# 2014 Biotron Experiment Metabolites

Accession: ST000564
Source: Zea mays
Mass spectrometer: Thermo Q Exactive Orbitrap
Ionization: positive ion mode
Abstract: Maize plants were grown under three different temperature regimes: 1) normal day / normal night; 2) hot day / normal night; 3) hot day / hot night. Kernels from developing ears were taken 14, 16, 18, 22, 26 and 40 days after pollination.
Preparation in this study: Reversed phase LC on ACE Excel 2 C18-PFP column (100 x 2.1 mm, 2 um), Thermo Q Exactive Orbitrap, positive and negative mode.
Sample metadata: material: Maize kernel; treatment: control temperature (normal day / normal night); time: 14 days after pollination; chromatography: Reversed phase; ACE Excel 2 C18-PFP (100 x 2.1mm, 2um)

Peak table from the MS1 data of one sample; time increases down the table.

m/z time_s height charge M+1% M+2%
122.0198 113 6.0e5 - - -
70.0134 113 3.0e5 - - -
194.9440 113 1.5e5 - - -
127.0757 113 1.2e5 - - -
107.9511 113 1.5e5 - - -
152.9475 113 1.3e5 - - -
186.9566 114 3.7e5 - - -
134.5342 114 1.3e5 - - -
70.0134 114 3.1e5 - - -
90.9773 114 1.9e5 - - -
256.9084 114 1.0e5 - - -
127.0755 114 1.1e5 - - -
153.0636 115 1.3e5 - - -
152.0321 116 3.1e5 - - -
173.9884 117 1.6e5 - - -
112.0511 117 1.3e5 - - -
146.0927 117 1.2e5 - - -
140.0709 118 2.1e5 - - -
284.1339 118 1.8e5 - - -
127.0757 118 1.4e5 - - -
131.0818 119 1.4e5 - - -
169.0360 119 4.6e5 - - -
290.1347 119 2.5e5 - - -
277.9900 119 1.3e5 - - -
206.1027 119 1.3e5 - - -
188.0923 119 1.1e5 - - -
291.9509 119 3.7e5 - - -
204.0193 119 2.0e5 2 24 -
157.5228 119 1.8e5 - - -
272.9725 119 1.6e5 - - -
143.0342 119 1.4e5 - - -
143.0104 120 4.4e5 - - -
214.0044 120 2.1e5 - - -
272.0080 120 2.0e5 - - -
218.1023 120 1.4e5 - - -
289.9799 120 1.3e5 - - -
310.0175 120 1.0e5 - - -
221.0956 120 9.8e4 - - -
440.9811 120 1.4e5 - - -
365.0690 120 1.1e5 - - -
334.9814 120 1.1e5 - - -
189.0052 120 4.5e5 2 13 -
292.9782 120 2.1e5 - - -
287.0522 120 1.4e5 - - -
156.5150 120 1.2e5 - - -
247.1286 121 1.2e5 - - -
157.0209 121 1.5e6 - - -
423.0078 121 1.0e6 1 13 -
438.9813 121 8.1e5 1 17 -
230.9901 121 8.1e5 1 7 -
292.9591 121 5.5e5 1 8 17
290.9829 121 4.5e5 - - -
428.9788 121 4.3e5 1 18 -
615.0373 121 2.9e5 1 19 -
238.0922 121 1.5e6 1 8 -
407.0438 121 8.6e5 1 15 -
409.0202 121 7.6e5 1 15 -
255.0091 121 7.5e5 - - -
437.9729 121 6.4e5 - - -
166.0265 121 6.3e5 2 14 -
219.9667 121 4.3e5 - - -
138.0553 121 2.7e5 - - -
429.0252 121 2.0e5 - - -
276.9872 122 1.5e6 - - -
236.9988 122 1.4e6 - - -
111.0083 122 7.3e5 - - -
248.9917 122 7.2e5 - - -
287.9805 122 6.5e5 1 8 -
242.9826 122 5.6e5 - - -
264.9644 122 4.7e5 - - -
155.0199 122 4.5e5 2 21 -
134.0052 122 3.5e5 - - -
132.0660 122 2.4e5 - - -
228.9823 122 1.3e5 - - -
252.0714 122 1.2e5 - - -
267.0021 122 1.2e5 - - -
448.9854 122 1.1e5 - - -
430.9942 122 1.0e5 - - -
176.0273 122 5.0e5 1 16 -
262.9981 122 2.7e5 - - -
124.0397 122 1.6e5 - - -
238.9672 122 1.5e5 - - -
124.9998 122 1.5e5 - - -
209.0039 122 1.3e5 - - -
159.5104 122 1.2e5 - - -
291.0113 122 1.1e5 - - -
114.0303 122 1.1e5 - - -
364.0646 122 8.5e5 - - -
136.5077 122 7.7e5 - - -
122.5106 122 7.2e5 - - -
131.5156 122 3.8e5 - - -
326.9951 122 2.0e5 - - -
124.5081 122 1.7e5 - - -
168.0658 122 1.4e5 - - -
305.9674 122 1.1e5 - - -
230.9812 123 2.5e5 - - -
192.0869 123 1.4e5 - - -
300.9670 123 1.1e5 - - -
146.0149 123 5.4e5 - - -
261.0092 123 2.0e5 - - -
147.5094 123 1.6e5 - - -
297.5231 123 1.1e5 - - -
124.0397 123 1.6e5 - - -
206.0260 123 9.8e4 - - -
106.0690 126 1.1e5 - - -
140.0539 126 1.0e5 - - -
261.0582 127 1.3e5 - - -
139.0504 127 1.8e6 - - -
222.0231 127 1.0e5 - - -
187.4893 127 1.0e5 - - -
129.0550 128 2.6e5 - - -
137.0461 130 4.9e5 1 6 -
159.0280 132 3.2e5 - - -
81.5212 135 1.6e5 - - -
194.9439 136 1.6e5 - - -
100.9996 136 4.3e5 - - -
126.0554 137 1.3e5 - - -
256.9084 137 1.1e5 - - -
81.5212 138 1.5e5 - - -
79.5203 138 1.2e5 - - -
127.0757 138 1.1e5 - - -
176.0377 138 1.7e5 - - -
152.9475 138 1.2e5 - - -
102.0345 138 4.2e5 - - -
133.0995 138 1.1e5 - - -
157.0471 139 1.0e5 - - -
116.5289 139 9.8e4 - - -
134.1064 140 1.3e5 - - -
154.0840 141 2.9e5 - - -
171.0628 142 2.0e5 - - -
175.5094 142 1.2e5 - - -
118.0202 143 1.7e5 - - -
99.5079 143 1.5e5 - - -
112.0510 143 1.0e5 - - -
184.0130 143 3.3e5 2 13 -
207.0084 143 2.5e5 - - -
234.0207 143 1.4e5 - - -
175.0077 143 9.5e5 1 6 -
198.0073 143 7.4e5 - - -
190.9640 143 5.5e5 - - -
235.9613 143 5.2e5 - - -
156.9809 143 3.8e5 - - -
183.0045 143 3.6e5 - - -
349.0083 143 2.7e5 1 13 -
129.0550 143 2.4e5 - - -
209.0037 143 2.3e5 - - -
217.9508 143 1.0e5 - - -
218.9587 144 1.0e6 1 5 -
198.9720 144 7.2e5 - - -
193.0022 144 6.9e5 1 5 -
216.9825 144 5.4e5 - - -
281.0250 144 5.4e5 1 8 -
298.9873 144 5.1e5 1 11 7
203.0529 144 4.7e5 1 7 -
296.9898 144 1.3e5 - - -
126.0554 144 1.3e5 - - -
259.0296 144 1.2e5 - - -
205.0195 144 1.0e5 - - -
147.0128 144 1.8e6 1 2 2
162.9979 144 1.1e6 1 4 -
213.9797 144 6.3e5 - - -
226.9666 144 1.9e5 - - -
120.5228 144 1.0e5 - - -
119.0343 144 1.7e6 1 4 -
108.5132 144 1.5e6 - - -
141.0161 144 1.5e6 1 5 -
120.0212 144 1.2e6 - - -
129.0262 144 9.0e5 - - -
231.9905 144 1.1e5 - - -
272.9679 144 1.0e5 - - -
290.9795 145 4.4e5 1 11 -
207.9665 145 2.7e5 - - -
393.0333 145 2.2e5 - - -
73.0293 145 2.0e5 - - -
208.9744 145 1.7e5 - - -
279.0294 145 1.6e5 - - -
215.9805 145 1.4e5 - - -
158.5209 145 1.3e5 - - -
181.0089 145 1.6e6 - - -
138.0077 145 7.0e5 - - -
307.9823 145 3.6e5 1 9 -
147.5145 145 1.4e5 - - -
239.9980 145 1.3e5 - - -
187.0090 145 1.1e5 - - -
220.9969 146 9.2e5 - - -
244.0132 146 1.2e5 - - -
179.0131 146 1.0e5 - - -
129.0549 147 2.2e5 - - -
254.9577 147 1.3e5 - - -
127.0757 147 1.1e5 - - -
130.0867 149 4.7e5 - - -
132.1418 155 1.4e5 - - -
142.1649 155 1.6e6 1 6 -
129.0550 155 2.5e5 - - -
141.1585 155 1.7e5 - - -
70.0134 156 3.0e5 - - -
133.0994 157 1.3e5 - - -
176.0660 157 1.0e5 - - -
197.0057 157 9.9e4 - - -
154.0840 157 3.1e5 - - -
118.9635 157 1.1e5 - - -
81.5213 158 1.8e5 - - -
79.5203 159 1.3e5 - - -
153.0409 159 2.3e5 - - -
126.0553 160 1.2e5 - - -
81.5212 164 2.5e5 - - -
81.5212 166 2.0e5 - - -
79.5203 167 1.5e5 - - -
81.5212 170 1.9e5 - - -
127.0756 170 1.0e5 - - -
81.5212 173 2.0e5 - - -
126.0552 175 1.1e5 - - -
81.5213 179 2.0e5 - - -
171.5342 179 1.9e5 2 14 -
127.0756 179 1.0e5 - - -
267.0589 179 3.0e5 1 11 -
162.0585 179 2.6e5 - - -
113.0352 180 1.1e6 1 4 -
245.0769 180 3.5e5 1 10 -
120.0240 180 2.2e5 - - -
161.0322 181 1.4e5 - - -
139.0504 183 1.4e6 1 6 -
121.0400 183 4.0e5 - - -
156.0424 184 3.6e5 - - -
157.9742 184 1.9e5 - - -
81.5213 190 1.7e5 - - -
70.0133 191 3.8e5 - - -
81.5213 196 1.9e5 - - -
81.5213 197 2.0e5 - - -
81.5213 200 2.3e5 - - -
136.5079 201 1.0e5 - - -
157.0135 202 5.8e5 1 7 -
230.9813 202 1.1e5 - - -
139.0030 202 3.7e5 - - -
197.0059 202 2.1e5 - - -
81.5213 203 1.6e5 - - -
127.0756 205 1.0e5 - - -
70.0133 208 2.8e5 - - -
81.5213 209 1.3e5 - - -
100.0335 211 1.5e5 - - -
126.0553 211 1.0e5 - - -
182.0181 211 1.2e5 - - -
123.0446 211 5.2e5 - - -
143.9592 211 1.9e5 - - -
183.0790 211 1.3e5 - - -
266.0334 212 2.1e5 1 14 -
137.0794 212 1.8e5 - - -
204.0634 213 1.0e6 1 9 -
119.0496 213 1.9e5 - - -
147.0442 213 1.9e5 - - -
226.0452 213 1.5e5 - - -
79.5203 214 1.2e5 - - -
275.1099 215 2.0e5 1 16 -
81.5213 215 1.3e5 - - -
70.0133 217 2.8e5 - - -
126.0552 217 1.0e5 - - -
190.0712 219 1.0e5 - - -
70.0133 220 3.3e5 - - -
81.5213 220 2.1e5 - - -
88.5256 220 1.4e5 - - -
102.0213 220 1.2e5 - - -
70.0133 224 2.8e5 - - -
79.5203 224 1.2e5 - - -
81.5213 226 1.6e5 - - -
359.5213 226 1.0e5 2 34 -
359.0176 226 1.0e5 1 35 -
70.0133 227 2.7e5 - - -
664.1172 227 2.4e5 - - -
580.0155 227 1.9e5 1 17 -
351.5356 228 2.3e5 - - -
81.5211 229 1.4e5 - - -
140.9960 235 1.0e5 - - -
81.5212 236 1.7e5 - - -
70.0133 237 2.9e5 - - -
81.5212 238 1.7e5 - - -
141.0719 240 1.5e5 - - -
70.0133 241 3.3e5 - - -
81.5213 241 1.8e5 - - -
237.0731 243 1.6e5 - - -
70.0133 244 2.8e5 - - -
70.0133 246 2.8e5 - - -
106.9926 246 1.7e5 - - -
81.5212 248 1.6e5 - - -
307.0834 252 1.0e6 2 23 -
70.0133 253 3.0e5 - - -
81.5212 253 1.5e5 - - -
81.5213 256 1.6e5 - - -
79.5203 257 1.3e5 - - -
126.0552 258 9.8e4 - - -
81.5212 263 1.8e5 - - -
152.9474 263 1.7e5 - - -
81.5212 270 1.8e5 - - -
70.0133 274 2.7e5 - - -
190.0023 275 1.4e5 - - -
81.5212 276 1.5e5 - - -
114.9716 278 3.7e5 - - -
79.5202 283 1.1e5 - - -
134.9872 283 2.2e5 - - -
81.5212 284 1.7e5 - - -
176.9808 285 3.7e5 - - -
100.9996 285 5.3e5 - - -
115.9705 285 3.0e5 - - -
146.9376 285 1.7e5 - - -
126.9901 287 1.3e5 - - -
70.0133 287 3.3e5 - - -
125.0031 288 3.4e5 - - -
79.5202 288 1.1e5 - - -
164.9483 289 6.8e5 - - -
81.5212 289 1.7e5 - - -
126.9985 292 1.2e6 - - -
81.5212 295 1.5e5 - - -
410.1596 295 9.9e4 - - -
118.9624 295 2.6e5 - - -
135.9457 296 1.3e6 - - -
70.0133 296 2.6e5 - - -
107.9511 296 2.2e5 - - -
144.9613 298 1.0e6 - - -
81.5212 298 1.5e5 - - -
213.9226 298 1.0e5 - - -
70.0133 299 2.6e5 - - -
81.5212 300 1.3e5 - - -
97.0083 301 1.8e5 - - -
79.5203 301 1.2e5 - - -
231.9335 302 1.1e5 - - -
138.9917 302 3.5e5 - - -
216.9198 302 9.9e4 - - -
256.9084 302 1.8e5 - - -
81.5212 304 1.5e5 - - -
70.0133 304 2.9e5 - - -
152.9977 306 2.8e5 - - -
117.9665 306 2.4e5 - - -
161.9696 307 5.0e5 - - -
115.0395 307 2.1e5 - - -
81.5212 307 1.4e5 - - -
99.0040 308 8.7e5 - - -
116.9479 308 1.1e5 - - -
105.0039 309 4.5e5 - - -
170.9580 309 1.1e5 - - -
81.5213 310 1.4e5 - - -
83.0224 310 2.2e5 - - -
153.9562 312 1.1e6 - - -
194.9439 312 2.5e5 - - -
193.0684 312 2.0e5 2 20 -
187.9643 312 1.2e5 - - -
118.9432 312 1.7e6 - - -
130.9656 312 1.1e6 - - -
119.0100 312 2.2e5 - - -
132.9986 312 1.1e5 - - -
120.9667 312 1.0e5 - - -
172.9525 313 1.9e5 - - -
163.9650 313 1.8e5 - - -
81.5212 314 1.4e5 - - -
106.9637 314 1.4e5 - - -
70.0133 315 2.8e5 - - -
154.9934 315 1.8e5 - - -
170.9734 316 1.1e5 - - -
166.9864 317 7.8e5 - - -
134.9582 318 1.9e5 - - -
142.9661 318 1.1e5 - - -
163.9405 319 7.1e5 - - -
124.9742 319 1.1e5 - - -
70.0133 319 2.3e5 - - -
81.5213 319 1.3e5 - - -
123.0143 321 1.1e5 - - -
70.0133 322 2.5e5 - - -
81.5212 322 1.6e5 - - -
79.5203 322 1.0e5 - - -
121.0265 324 1.4e5 - - -
70.0133 327 2.6e5 - - -
91.0397 327 2.6e5 - - -
125.9615 328 3.6e5 - - -
81.5212 328 1.5e5 - - -
228.9138 328 1.0e5 - - -
181.9510 328 4.4e5 - - -
200.9474 328 2.3e5 - - -
154.9934 328 1.8e5 - - -
252.0729 328 1.6e5 - - -
70.0133 333 2.7e5 - - -
81.5213 333 1.9e5 - - -
79.5203 335 1.3e5 - - -
81.5212 337 2.4e5 - - -
145.0003 338 1.1e5 - - -
70.0133 338 4.0e5 - - -
70.0133 342 5.8e5 - - -
81.5213 343 4.0e5 - - -
184.9858 345 8.8e5 - - -
186.9812 345 3.3e5 - - -
88.5256 345 1.6e5 - - -
93.0160 346 1.7e5 - - -
81.5213 346 4.8e5 - - -
70.0133 347 6.3e5 - - -
81.5212 348 6.2e5 - - -
79.5203 349 1.8e5 - - -
81.5212 349 7.3e5 - - -
128.0197 350 5.0e5 - - -
139.9636 351 1.9e5 - - -
70.0132 352 8.2e5 - - -
81.5212 352 8.5e5 - - -
122.0196 353 1.1e6 - - -
70.0132 353 8.2e5 - - -
